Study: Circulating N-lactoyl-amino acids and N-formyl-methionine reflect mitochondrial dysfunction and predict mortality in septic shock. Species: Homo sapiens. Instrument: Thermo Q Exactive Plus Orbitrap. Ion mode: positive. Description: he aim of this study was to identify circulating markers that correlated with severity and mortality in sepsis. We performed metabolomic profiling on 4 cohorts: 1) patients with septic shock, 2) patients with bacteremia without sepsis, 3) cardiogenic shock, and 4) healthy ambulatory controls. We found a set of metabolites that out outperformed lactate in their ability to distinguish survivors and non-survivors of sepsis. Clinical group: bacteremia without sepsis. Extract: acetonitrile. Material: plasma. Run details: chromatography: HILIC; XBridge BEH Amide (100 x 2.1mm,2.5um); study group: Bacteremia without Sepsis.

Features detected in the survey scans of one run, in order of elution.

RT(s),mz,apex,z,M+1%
294,262.165,1.2e6,1,11
294,282.170,8.6e5,1,20
294,295.165,8.3e5,1,16
294,130.050,7.8e5,-,-
294,243.101,7.0e5,-,-
294,523.048,4.6e5,-,-
294,251.037,4.6e5,-,-
294,398.033,4.5e5,-,-
294,167.049,3.9e5,-,-
294,362.127,3.5e5,-,-
294,129.066,3.3e5,-,-
294,74.096,3.1e5,-,-
294,219.102,2.9e5,-,-
294,158.081,2.9e5,-,-
294,108.011,2.7e5,-,-
294,191.107,2.5e5,-,-
294,188.128,2.1e5,-,-
294,99.067,2.0e5,-,-
294,143.049,1.6e5,-,-
294,98.035,1.5e5,-,-
294,127.021,1.5e5,-,-
294,120.102,1.4e5,-,-
294,255.136,1.2e5,-,-
294,196.072,1.1e5,-,-
294,127.019,1.0e5,-,-
294,176.092,6.7e4,-,-
294,213.160,6.1e4,-,-
294,143.082,4.1e4,-,-
296,85.028,5.8e5,-,-
296,114.055,5.6e5,-,-
296,87.100,4.1e5,-,-
296,294.155,3.7e5,-,-
296,316.137,3.6e5,-,-
296,145.134,3.0e5,-,-
296,300.175,2.2e5,-,-
296,622.096,2.2e5,-,-
296,420.015,1.9e5,-,-
296,268.154,1.5e5,-,-
296,198.074,1.1e5,-,-
296,381.106,8.5e4,-,-
296,136.062,4.5e4,-,-
296,117.066,4.5e4,-,-
297,199.001,1.1e6,-,-
297,652.338,7.2e5,1,38
297,174.113,4.5e5,-,-
297,170.042,3.5e5,-,-
297,86.060,3.1e5,-,-
297,431.166,2.3e5,-,-
297,281.076,2.2e5,-,-
297,322.157,2.2e5,-,-
297,279.084,2.1e5,-,-
297,180.102,1.9e5,-,-
297,184.091,1.7e5,-,-
297,132.066,1.5e5,-,-
297,644.077,1.4e5,-,-
297,406.091,1.3e5,-,-
297,239.091,1.2e5,-,-
297,316.982,1.1e5,-,-
297,89.071,6.1e4,-,-
297,513.055,5.8e4,-,-
298,100.112,2.3e5,-,-
298,157.975,2.3e5,-,-
298,244.111,1.8e5,-,-
298,265.151,1.5e5,-,-
298,350.049,1.4e5,-,-
298,185.960,1.3e5,-,-
298,228.010,9.3e4,-,-
298,192.069,8.3e4,-,-
298,529.294,7.1e4,-,-
298,97.076,5.7e4,-,-
299,141.066,1.2e6,-,-
299,205.121,7.1e5,-,-
299,196.023,6.7e5,-,-
299,206.136,6.4e5,-,-
299,208.140,4.2e5,-,-
299,104.992,3.8e5,-,-
299,613.267,3.1e5,-,-
299,167.031,2.8e5,-,-
299,721.143,2.0e5,-,-
299,519.063,2.0e5,-,-
299,388.040,1.8e5,-,-
299,201.073,1.3e5,-,-
299,210.161,1.3e5,-,-
299,220.004,9.6e4,-,-
300,372.066,9.6e5,1,14
300,160.034,8.7e5,-,-
300,246.095,6.6e5,-,-
300,230.152,4.3e5,-,-
300,167.074,3.8e5,-,-
300,188.176,3.7e5,-,-
300,252.115,3.4e5,-,-
300,160.037,3.1e5,-,-
300,95.060,3.0e5,-,-
300,163.048,1.5e5,-,-
300,430.161,1.2e5,-,-
300,270.134,8.8e4,-,-
302,169.986,9.5e5,-,-
302,564.286,9.4e5,1,30
302,251.137,6.0e5,1,16
302,233.063,5.3e5,-,-
302,204.030,5.3e5,-,-
302,503.114,4.5e5,1,28
302,84.081,4.1e5,-,-
302,116.056,4.1e5,-,-
302,116.112,3.9e5,-,-
302,197.090,3.3e5,-,-
302,116.082,2.4e5,-,-
302,195.074,2.3e5,-,-
302,275.089,1.9e5,-,-
302,418.025,1.0e5,-,-
303,140.068,7.0e5,-,-
303,175.108,6.1e5,1,9
303,184.094,5.7e5,-,-
303,212.103,5.5e5,-,-
303,231.134,3.8e5,-,-
303,209.061,3.6e5,-,-
303,408.074,1.9e5,-,-
303,286.120,1.3e5,-,-
303,359.135,1.2e5,-,-
304,395.156,8.0e5,-,-
304,199.069,6.7e5,-,-
304,176.128,5.5e5,-,-
304,157.097,3.5e5,-,-
304,374.035,3.2e5,-,-
304,134.092,2.8e5,-,-
304,390.105,2.8e5,-,-
304,98.060,2.3e5,-,-
304,189.087,2.1e5,-,-
304,520.259,2.0e5,-,-
304,158.092,1.6e5,-,-
304,131.082,1.6e5,-,-
304,225.068,1.4e5,-,-
304,116.756,1.4e5,-,-
304,115.392,1.3e5,-,-
304,501.199,1.2e5,-,-
304,219.019,1.1e5,-,-
304,227.064,1.1e5,-,-
304,263.056,8.5e4,-,-
305,397.122,1.2e6,-,-
305,158.067,1.1e6,-,-
305,225.047,1.0e6,-,-
305,266.102,6.1e5,-,-
305,643.379,4.7e5,-,-
305,264.570,4.7e5,-,-
305,221.063,4.2e5,-,-
305,418.132,3.8e5,-,-
305,567.278,3.1e5,-,-
305,249.096,2.9e5,-,-
305,396.126,2.7e5,-,-
305,145.097,2.6e5,-,-
305,245.150,2.6e5,-,-
305,478.089,2.5e5,1,29
305,227.083,2.4e5,-,-
305,388.133,2.0e5,-,-
305,178.053,2.0e5,-,-
305,305.082,2.0e5,-,-
305,247.060,1.9e5,-,-
305,242.575,1.8e5,-,-
305,177.087,1.7e5,-,-
305,146.980,1.4e5,-,-
305,232.554,1.4e5,-,-
305,221.042,1.3e5,-,-
305,433.110,1.2e5,-,-
305,98.035,1.1e5,-,-
305,428.155,9.9e4,-,-
305,230.113,9.8e4,-,-
305,394.153,9.0e4,-,-
305,184.044,8.9e4,-,-
305,407.076,8.7e4,-,-
305,224.043,7.3e4,-,-
305,243.134,6.2e4,-,-
306,391.101,9.0e5,1,16
306,648.335,8.2e5,1,34
306,203.045,7.3e5,-,-
306,197.053,5.4e5,-,-
306,174.087,5.2e5,-,-
306,118.123,5.0e5,-,-
306,145.108,3.4e5,-,-
306,396.149,2.3e5,-,-
306,433.127,2.2e5,-,-
306,169.058,1.9e5,-,-
306,438.096,1.6e5,-,-
306,139.988,1.5e5,-,-
306,112.018,1.2e5,-,-
306,103.050,1.1e5,-,-
306,215.983,1.1e5,-,-
306,299.062,1.0e5,-,-
306,180.539,7.8e4,-,-
307,117.068,9.0e5,-,-
307,240.095,7.2e5,-,-
307,626.353,5.5e5,1,31
307,165.055,5.3e5,-,-
307,209.065,4.2e5,-,-
307,203.066,3.5e5,-,-
307,509.163,3.2e5,-,-
307,218.114,3.0e5,-,-
307,116.062,2.9e5,-,-
307,201.087,2.9e5,-,-
307,243.095,2.6e5,-,-
307,174.957,2.3e5,-,-
